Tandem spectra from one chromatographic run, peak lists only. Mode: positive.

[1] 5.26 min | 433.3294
57.0721[117]
71.0881[154]
85.1029[197]
127.1513[136]
141.1646[162]
149.0227[601]
195.0356[166]
275.1617[124]
289.1779[134]
433.3269[1000]

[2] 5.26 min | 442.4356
59.0627[1000]
195.0335[48]
343.0827[25]
384.2984[45]
442.4362[720]

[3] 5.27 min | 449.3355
59.0632[577]
116.9686[349]
195.0355[232]
255.0075[228]
330.9179[96]
330.9410[119]
346.9244[147]
388.9982[155]
431.0241[528]
449.3409[1000]

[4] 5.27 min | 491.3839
59.0625[608]
100.1153[105]
195.0332[105]
195.0523[49]
326.3153[85]
491.3834[1000]

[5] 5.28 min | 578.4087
116.9690[107]
195.0358[1000]

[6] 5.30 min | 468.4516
59.0627[565]
127.1152[43]
133.0822[66]
195.0354[38]
283.1648[87]
283.1819[187]
450.4232[106]
451.3778[39]
451.4266[39]
468.4569[1000]

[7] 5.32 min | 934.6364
471.2374[128]
527.2994[211]
581.2366[127]
637.2989[182]
675.3513[112]
693.3620[258]
731.4130[178]
749.4240[392]
805.4866[136]
934.6357[1000]

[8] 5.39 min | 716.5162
184.0757[68]
572.3907[62]
573.4851[1000]
631.4373[33]
657.3901[58]
699.5132[47]
716.5187[444]

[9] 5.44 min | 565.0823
116.9681[44]
195.0357[272]
268.9500[41]
310.9984[80]
329.0072[122]
353.0439[56]
369.8738[31]
371.0536[1000]

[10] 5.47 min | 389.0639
116.9683[285]
134.9786[45]
195.0360[1000]
371.0537[186]
389.0639[64]

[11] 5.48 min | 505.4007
59.0627[352]
195.0367[52]
496.8694[62]
505.3946[1000]

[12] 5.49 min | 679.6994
59.0630[81]
125.0022[31]
184.0732[1000]
185.0767[190]
340.3571[359]
550.4865[70]
677.3313[26]
679.6913[39]

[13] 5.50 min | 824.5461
455.1764[126]
546.5135[87]
564.5283[115]
625.5187[110]
630.4481[173]
639.5251[294]
726.5862[526]
737.4355[252]
744.5815[121]
824.5397[1000]

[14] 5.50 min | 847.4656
116.9675[49]
195.0357[712]
586.5157[25]
587.5225[32]
662.6154[52]
750.5787[146]
750.6030[80]
767.5880[25]
830.5387[30]
847.4734[1000]

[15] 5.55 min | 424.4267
59.0634[1000]
59.0842[22]
116.9663[27]
149.0231[46]
195.0384[48]
239.1534[117]
407.2571[54]
407.3120[73]
407.3446[65]
424.4256[373]

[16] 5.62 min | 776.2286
267.0006[116]
281.0525[177]
341.0171[262]
355.0707[499]
371.1024[490]
429.0854[191]
445.1184[159]
503.1054[169]
741.1840[160]
776.2279[1000]

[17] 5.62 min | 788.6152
184.0737[296]
339.2920[27]
601.5104[44]
602.5251[160]
603.5244[1000]
647.4985[86]
786.1217[28]

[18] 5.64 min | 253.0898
59.0630[412]
88.9375[21]
114.9524[26]
116.9680[663]
134.9782[56]
152.9898[20]
195.0356[1000]
253.0881[111]

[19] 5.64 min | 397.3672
85.1042[36]
123.1198[31]
149.0238[110]
150.0271[65]
256.9630[110]
298.2713[24]
337.0923[45]
380.2122[79]
380.3283[41]
397.3665[1000]

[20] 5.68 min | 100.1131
53.0416[43]
55.0573[1000]
83.0873[704]
100.1140[507]

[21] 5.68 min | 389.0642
116.9683[281]
134.9784[49]
195.0361[1000]
371.0536[182]
389.0649[60]

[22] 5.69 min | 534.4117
88.0766[474]
88.0904[114]
195.0302[159]
195.0471[154]
313.2745[134]
313.2836[148]
397.0421[136]
439.1218[223]
457.1476[130]
534.4141[1000]

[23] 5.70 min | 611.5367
59.0644[32]
97.1009[20]
184.0718[35]
356.0738[31]
439.2030[101]
495.2606[51]
495.2761[36]
551.3274[89]
593.4402[20]
611.5378[1000]

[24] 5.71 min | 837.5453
577.5183[703]
651.5156[36]
651.5406[43]
652.5361[848]
696.4998[129]
696.5618[25]
737.6094[41]
739.6096[87]
779.5481[128]
837.5401[1000]

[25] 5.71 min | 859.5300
184.0713[40]
283.0168[113]
577.5170[53]
582.5421[14]
599.5014[14]
625.5324[10]
760.5923[14]
779.6028[30]
800.4938[17]
859.5224[1000]

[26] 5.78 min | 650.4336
59.0625[49]
59.0766[49]
100.1142[246]
197.0790[167]
351.2121[428]
509.4647[72]
615.4728[39]
615.5061[79]
615.5394[39]
633.4802[1000]

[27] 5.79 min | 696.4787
116.9678[73]
119.0887[136]
129.0554[23]
133.0652[35]
195.0356[667]
196.0413[142]
623.3989[34]
661.4359[104]
679.4031[123]
679.4512[1000]

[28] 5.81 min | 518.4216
117.0372[172]
199.1151[27]
217.1238[24]
341.3026[410]
409.3504[94]
483.3845[1000]
501.3961[249]
518.4198[39]

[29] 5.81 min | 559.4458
59.0630[998]
195.0357[100]
218.2229[106]
557.7329[42]
559.4510[1000]

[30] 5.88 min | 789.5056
603.5336[195]
604.5355[1000]

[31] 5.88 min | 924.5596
184.0737[120]
730.5346[1000]
924.5612[266]

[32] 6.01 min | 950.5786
184.0730[102]
756.5495[1000]
890.5289[23]
950.5787[268]

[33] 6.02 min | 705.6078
125.0000[34]
184.0740[1000]
185.0769[408]
186.0781[182]
687.5657[51]
703.3267[32]

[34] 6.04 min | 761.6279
184.0736[368]
703.5724[1000]

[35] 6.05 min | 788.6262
184.0733[37]
603.5301[1000]
647.4999[274]

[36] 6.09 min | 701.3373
184.0735[1000]
264.2683[153]
265.2709[66]
282.2805[54]
340.2908[49]
520.5131[112]
521.5084[104]
560.4787[80]
603.5352[58]
683.5612[587]

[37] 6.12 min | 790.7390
184.0741[31]
369.3525[1000]
386.3786[22]
404.3895[335]
603.5335[62]
604.5371[80]
605.5415[519]
649.5094[58]

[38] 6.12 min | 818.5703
184.0744[167]
264.2693[38]
339.2885[9]
558.5557[13]
576.5673[14]
629.5384[18]
632.5590[9]
633.5694[39]
738.6213[356]
818.5659[1000]

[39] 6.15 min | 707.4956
86.0980[21]
125.0001[57]
184.0734[1000]
185.0762[367]
578.5194[46]
705.2715[73]

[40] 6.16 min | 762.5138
184.0731[105]
564.5359[48]
577.5154[1000]
582.5449[78]
600.5501[124]
621.4885[153]
704.5787[34]
722.5536[54]
762.5212[895]

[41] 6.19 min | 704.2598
125.0010[27]
184.0743[1000]
185.0772[128]
264.2688[22]
282.2811[55]

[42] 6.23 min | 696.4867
233.1913[34]
307.2248[285]
336.2289[87]
339.2979[54]
390.2718[198]
464.3152[39]
555.4869[69]
668.0670[38]
679.4804[105]
696.4937[1000]

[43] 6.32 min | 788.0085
59.0632[20]
184.0715[230]
579.5089[56]
579.5370[271]
603.5290[1000]
711.5787[67]
729.5897[146]
744.4741[39]
788.0137[40]

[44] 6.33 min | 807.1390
125.0009[38]
184.0737[1000]
185.0767[48]
605.5490[26]

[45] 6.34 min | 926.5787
184.0734[110]
732.5510[1000]
926.5792[239]

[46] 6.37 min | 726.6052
250.2533[33]
262.2536[384]
280.2638[46]
516.5124[28]
528.5132[164]
530.5289[30]
546.5236[535]
564.5355[84]
708.5757[1000]

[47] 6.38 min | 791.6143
352.2846[20]
604.6111[23]
605.5481[285]
606.5494[1000]
650.5206[33]
733.5554[46]

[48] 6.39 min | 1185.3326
605.5494[870]
606.5503[115]
790.5576[1000]
791.5609[89]

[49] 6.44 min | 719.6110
184.0735[1000]
185.0761[306]
186.0774[118]
522.5203[58]
540.5344[130]
576.5065[154]
577.5069[106]
578.5128[637]
701.5810[41]
702.5848[74]

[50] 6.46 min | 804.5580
184.0728[34]
599.5029[11]
605.5476[402]
619.5568[14]
621.4799[135]
745.4734[112]
758.5668[10]
782.5643[17]
783.5739[16]
804.5519[1000]

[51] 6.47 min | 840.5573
184.0730[126]
655.5637[370]
699.5321[303]
782.5659[1000]
840.5668[509]

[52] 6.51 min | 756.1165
184.0731[865]
262.2507[167]
550.5115[101]
558.4996[81]
558.5284[396]
572.4802[82]
576.5292[264]
576.5528[82]
696.4743[136]
738.5870[1000]

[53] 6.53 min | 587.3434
178.9997[42]
194.9932[24]
195.0365[24]
247.0584[45]
261.0832[37]
307.0676[30]
389.1342[34]
427.2509[1000]
471.2225[93]
569.3340[150]

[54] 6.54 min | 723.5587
184.0732[162]
185.0752[45]
285.2417[63]
286.2445[54]
314.2766[63]
523.4692[52]
524.4753[74]
525.4802[79]
526.4781[128]
723.5609[1000]

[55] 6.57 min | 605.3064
117.0099[72]
347.1734[24]
427.2534[161]
428.2531[410]
441.2924[20]
570.3383[95]
575.3016[352]
588.3489[48]
603.3680[29]
605.3132[1000]

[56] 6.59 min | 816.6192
184.0735[150]
631.5648[474]
675.5334[162]
758.5668[1000]

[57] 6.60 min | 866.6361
184.0734[111]
681.5792[307]
725.5482[21]
808.5817[1000]

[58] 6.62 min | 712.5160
308.3042[13]
325.2744[248]
337.2747[89]
339.2870[20]
376.2630[54]
388.2601[121]
460.2760[11]
550.5571[18]
571.5079[158]
712.5187[1000]

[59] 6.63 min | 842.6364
184.0735[130]
657.5779[155]
784.5804[1000]
842.6257[269]

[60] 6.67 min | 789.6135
184.0732[268]
604.5357[59]
731.6021[1000]

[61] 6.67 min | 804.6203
184.0735[107]
605.5439[36]
619.5635[1000]
746.5657[850]

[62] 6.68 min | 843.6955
184.0734[115]
546.5272[50]
564.5360[59]
657.5779[26]
658.5829[210]
726.5854[192]
744.5995[46]
784.5829[61]
785.5861[1000]
843.6933[101]

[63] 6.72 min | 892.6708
264.2683[94]
614.6130[67]
630.6156[96]
631.6180[62]
632.6224[174]
792.6654[377]
794.6760[1000]
810.6794[81]
812.6857[283]
834.5948[241]

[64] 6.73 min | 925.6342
184.0732[171]
613.6089[53]
631.6199[176]
731.6043[1000]
792.6698[50]
793.6727[909]
811.6819[335]
891.6393[641]
908.6600[43]
925.6318[202]

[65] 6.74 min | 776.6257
184.0730[219]
385.2734[244]
386.2757[501]
387.2782[361]
390.2752[175]
391.2790[221]
392.2805[122]
591.5685[1000]
635.5259[315]
718.5707[868]

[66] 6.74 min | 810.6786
184.0729[1000]
185.0760[48]
264.2683[248]
282.2781[24]
600.6074[26]
612.6042[138]
630.6127[438]
648.6284[62]
792.6675[991]
807.9958[35]

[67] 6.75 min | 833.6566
184.0725[222]
734.5657[1000]
773.5146[25]
775.5654[33]
833.6600[181]

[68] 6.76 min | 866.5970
184.0735[86]
264.2671[67]
604.6005[61]
606.6021[73]
681.5766[374]
766.6499[176]
768.6532[493]
786.6636[135]
808.5779[1000]
866.6035[728]

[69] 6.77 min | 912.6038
184.0738[106]
718.5698[1000]
797.6755[25]
832.6591[135]
912.6013[277]

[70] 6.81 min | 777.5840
184.0724[57]
385.2695[41]
386.2743[62]
387.2765[75]
388.2822[48]
591.5714[43]
592.5738[365]
636.5385[1000]
719.5700[44]
760.5773[250]

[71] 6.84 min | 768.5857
184.0730[304]
627.5320[542]
760.5812[924]
768.5767[1000]

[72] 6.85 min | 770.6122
184.0734[305]
262.2525[186]
572.5367[371]
590.5479[408]
752.5999[1000]
760.5813[394]
761.5842[800]
762.5884[691]
763.5890[260]
770.6028[597]

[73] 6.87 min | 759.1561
184.0729[1000]
185.0766[101]
560.5363[56]
605.5449[68]
723.4875[49]
734.5741[116]
735.5601[72]
740.5970[91]
756.5458[62]
757.5556[89]

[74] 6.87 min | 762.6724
86.0980[31]
125.0003[69]
184.0736[1000]
185.0762[556]
186.0780[311]
760.1451[129]

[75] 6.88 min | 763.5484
124.9999[25]
184.0736[1000]
185.0766[443]
186.0780[324]
187.0803[45]
566.5477[23]
584.5592[40]
746.6107[31]
761.1455[55]

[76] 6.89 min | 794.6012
184.0737[170]
651.5272[26]
652.5348[62]
653.5397[501]
760.5906[13]
761.5885[12]
794.5951[1000]

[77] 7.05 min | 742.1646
264.2683[317]
278.2856[155]
339.2905[112]
544.5423[173]
562.5536[465]
580.5433[71]
580.5559[60]
601.5134[338]
627.5369[77]
724.6066[1000]

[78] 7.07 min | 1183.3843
289.1500[103]
937.1035[115]
993.6570[100]
1050.1887[104]
1087.3424[98]
1087.6720[93]
1120.3599[319]
1120.6953[342]
1173.2576[103]
1183.3817[1000]

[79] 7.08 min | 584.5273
285.2433[57]
286.2466[70]
287.2475[48]
311.2596[184]
312.2608[321]
313.2646[244]
338.2781[91]
339.2819[83]
549.4781[1000]
567.4854[85]

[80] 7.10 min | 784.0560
184.0734[938]
262.2527[134]
578.5195[176]
586.5588[338]
600.5021[411]
604.5634[322]
642.5448[76]
724.4974[476]
760.5760[125]
766.6133[1000]

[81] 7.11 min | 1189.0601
289.1512[85]
937.1108[90]
1050.1909[88]
1087.3352[87]
1120.3569[335]
1120.6926[350]
1173.2539[114]
1177.7084[130]
1183.3809[1000]
1183.7157[903]

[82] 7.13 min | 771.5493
184.0735[179]
341.3041[26]
343.3126[26]
627.5324[51]
628.5374[113]
629.5448[122]
630.5479[1000]
736.6043[47]
754.6262[35]
760.5833[102]

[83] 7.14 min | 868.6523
184.0741[119]
397.3669[23]
683.5970[272]
810.6001[1000]

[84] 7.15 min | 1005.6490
184.0731[83]
810.5987[138]
811.6034[1000]

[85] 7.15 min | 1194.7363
289.1517[86]
1087.6776[87]
1120.3633[297]
1120.6982[307]
1173.2611[96]
1177.7157[124]
1183.3876[940]
1183.7228[1000]
1189.0624[112]
1189.3998[111]

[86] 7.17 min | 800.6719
184.0726[37]
264.2653[34]
620.5936[157]
638.5994[102]
638.6390[35]
724.6040[146]
740.4886[259]
742.6158[36]
782.6524[133]
800.6627[1000]

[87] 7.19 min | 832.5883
184.0741[145]
647.5967[812]
649.5143[23]
773.5097[25]
774.5994[1000]

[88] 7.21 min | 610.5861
59.0633[367]
264.2681[232]
312.2606[189]
338.2762[199]
339.2786[153]
574.5541[115]
575.4905[583]
592.5616[385]
593.5022[151]
610.5809[1000]

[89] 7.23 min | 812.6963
184.0735[1000]
185.0762[63]
264.2684[146]
614.6224[90]
632.6321[259]
650.6414[27]
794.6820[620]
809.9935[29]

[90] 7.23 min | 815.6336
184.0737[82]
264.2697[72]
588.5635[44]
600.5693[262]
618.5806[264]
755.4565[71]
780.6317[810]
797.6832[52]
798.6453[475]
815.6270[1000]

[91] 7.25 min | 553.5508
252.2680[40]
253.2715[45]
264.2686[486]
265.2716[512]
282.2786[71]
283.2828[76]
505.5175[32]
517.5135[144]
535.5271[1000]

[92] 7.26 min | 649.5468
59.0634[478]
264.2731[13]
649.5485[1000]

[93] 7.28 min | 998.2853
281.0518[52]
341.0191[35]
355.0692[188]
371.1027[164]
429.0858[176]
445.1190[128]
503.1059[71]
963.2348[86]
963.2723[40]
998.2842[1000]

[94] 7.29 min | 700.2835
311.2600[1000]
388.2481[364]
390.2751[664]
445.1378[97]

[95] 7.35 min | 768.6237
184.0753[112]
262.2529[257]
563.5344[53]
570.5568[137]
587.5470[86]
588.5698[393]
627.5293[560]
709.5088[214]
709.5415[62]
750.6217[1000]

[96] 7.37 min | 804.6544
184.0736[147]
388.2597[22]
415.3222[43]
417.3383[57]
663.5704[39]
746.6023[1000]

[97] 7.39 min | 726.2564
335.2519[69]
337.2795[274]
339.2895[1000]
388.2453[62]
388.2662[337]
390.2735[223]
585.5146[361]
708.5284[67]
708.5791[134]
724.1664[68]

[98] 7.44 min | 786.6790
125.0000[22]
184.0735[1000]
185.0762[143]
264.2679[29]
588.5667[75]
606.5795[86]
768.6343[268]
784.1284[32]

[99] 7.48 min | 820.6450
184.0735[180]
634.5822[27]
635.5866[130]
679.5634[93]
762.5976[1000]
802.6527[23]

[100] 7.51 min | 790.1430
86.0987[22]
125.0009[50]
184.0745[1000]
185.0775[202]
787.0881[29]

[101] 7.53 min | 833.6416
184.0738[30]
605.5497[206]
628.5973[25]
647.5978[26]
648.5986[295]
650.5800[81]
746.5671[170]
774.5764[127]
775.6012[41]
833.6439[1000]

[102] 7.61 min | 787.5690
184.0754[1000]
185.0777[30]
195.0375[47]
264.2702[22]
589.5739[71]
607.5835[93]
625.6154[21]
769.6343[287]
785.1398[26]
787.5797[43]

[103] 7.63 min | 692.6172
100.1138[343]
184.0735[47]
313.2751[49]
321.2162[19]
375.2169[24]
575.5576[20]
577.5176[404]
632.4600[33]
675.5006[20]
692.6149[1000]

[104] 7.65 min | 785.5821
184.0739[1000]
587.5933[21]
604.5989[69]
605.6029[351]
622.6118[101]
623.6132[539]
767.6429[117]

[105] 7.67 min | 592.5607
250.2521[39]
262.2532[586]
264.2713[22]
280.2640[84]
544.5510[20]
556.5463[123]
574.5519[1000]

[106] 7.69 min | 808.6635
262.2527[146]
264.2683[93]
418.3409[31]
610.5898[148]
612.6030[26]
628.6006[443]
646.6115[60]
667.5860[26]
790.6523[1000]
808.6572[553]

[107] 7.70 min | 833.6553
184.0738[671]
185.0766[134]
636.6083[60]
647.6050[96]
648.6004[1000]
650.5867[262]
661.6147[115]
774.5780[379]
775.6009[464]
816.6743[116]

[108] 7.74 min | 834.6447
184.0731[1000]
262.2562[106]
264.2677[135]
636.5972[160]
649.6036[260]
651.5837[169]
654.6207[323]
775.5779[94]
776.6035[567]
816.6696[973]

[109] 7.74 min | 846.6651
184.0732[108]
649.6295[34]
661.6093[1000]
667.6384[88]
788.6120[896]
811.6674[55]
829.6911[109]

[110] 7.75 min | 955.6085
184.0718[115]
760.5819[100]
761.5850[1000]
955.6179[336]

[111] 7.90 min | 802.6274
184.0736[98]
264.2684[32]
284.2945[33]
604.5958[114]
605.6028[53]
622.6099[701]
640.6205[1000]
767.6552[144]
784.6544[207]
785.6667[99]

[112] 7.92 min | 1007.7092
184.0735[137]
813.6797[1000]
1007.7084[200]

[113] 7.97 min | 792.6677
252.2686[17]
264.2687[196]
282.2793[21]
521.3842[9]
600.6040[16]
612.6048[126]
614.6204[35]
630.6141[65]
790.1234[13]
792.6640[1000]

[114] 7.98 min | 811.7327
264.2685[186]
265.2720[145]
601.6091[57]
612.6061[70]
613.6084[294]
615.6245[62]
630.6168[205]
631.6175[701]
649.6304[127]
793.6680[1000]

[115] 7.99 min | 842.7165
59.0633[33]
264.2695[32]
586.5912[27]
604.6016[105]
622.6082[17]
662.6334[13]
766.6527[226]
784.6635[67]
824.6873[35]
842.7148[1000]

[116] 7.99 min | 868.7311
59.0634[48]
264.2691[48]
612.6048[45]
630.6168[187]
648.6257[24]
792.6682[399]
810.6767[110]
868.7278[1000]

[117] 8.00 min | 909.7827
264.2687[115]
490.3558[22]
491.3622[24]
612.6043[104]
630.6140[389]
648.6272[56]
689.6361[55]
792.6669[1000]
810.6756[470]
909.7801[492]

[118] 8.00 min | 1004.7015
116.9688[19]
195.0351[315]
264.2680[39]
612.6018[40]
630.6135[155]
648.6264[24]
792.6661[414]
810.5952[14]
810.6759[201]
1004.7048[1000]

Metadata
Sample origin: Mus musculus
This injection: time: 36 weeks of age; treatment: control diet; material: sciatic nerve; strain: BTBR; genotype: ob/+ heterozygote; method: QTOF positive mode
Title: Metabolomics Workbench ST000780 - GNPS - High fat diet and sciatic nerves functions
